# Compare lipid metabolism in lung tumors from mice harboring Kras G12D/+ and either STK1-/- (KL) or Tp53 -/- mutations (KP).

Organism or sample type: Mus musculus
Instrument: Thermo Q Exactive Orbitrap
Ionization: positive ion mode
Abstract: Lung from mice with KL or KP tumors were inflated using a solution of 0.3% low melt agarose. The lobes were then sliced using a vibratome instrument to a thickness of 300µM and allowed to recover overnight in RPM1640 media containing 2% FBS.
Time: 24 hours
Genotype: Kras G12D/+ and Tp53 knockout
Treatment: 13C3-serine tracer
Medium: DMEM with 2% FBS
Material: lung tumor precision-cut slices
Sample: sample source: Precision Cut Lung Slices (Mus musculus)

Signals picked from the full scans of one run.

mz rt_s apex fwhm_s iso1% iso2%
856.679 917 9.2e5 8 52 -
936.792 917 9.1e5 12 - -
934.785 918 3.2e6 14 - -
1416.991 918 1.6e6 12 87 -
983.872 918 1.2e6 25 - -
827.710 918 2.9e6 15 68 -
1032.896 918 9.6e5 24 - -
855.748 918 8.2e5 5 - -
1041.773 918 7.4e5 12 42 -
957.770 918 6.8e5 14 - -
937.795 919 2.3e6 17 - -
905.778 919 8.6e5 15 - -
884.771 919 8.0e5 12 60 -
647.558 919 1.8e6 6 41 -
1400.967 919 1.2e6 13 40 -
894.693 919 1.0e6 14 - -
875.721 919 8.1e5 12 86 -
1422.949 919 6.8e5 7 - -
647.458 920 2.8e6 6 52 -
854.744 920 1.4e6 6 - -
866.780 920 8.3e5 12 88 -
907.755 921 1.6e6 13 42 -
937.668 921 6.8e5 10 72 -
1421.946 921 6.4e5 11 - -
921.693 922 2.1e6 9 63 -
847.678 922 1.9e6 15 57 -
781.459 922 3.1e6 7 39 -
874.717 922 2.9e6 15 - -
903.741 923 3.7e6 15 - -
906.751 923 2.8e6 14 - -
904.775 923 1.4e6 15 - -
956.767 923 9.1e5 16 - -
1022.817 923 7.5e5 17 - -
656.582 923 3.6e6 7 41 -
980.863 923 1.6e6 28 - -
605.548 924 3.6e6 7 40 -
919.716 924 1.1e6 14 - -
953.778 924 1.3e6 14 40 -
909.788 924 8.0e5 29 - -
984.876 925 6.9e5 27 - -
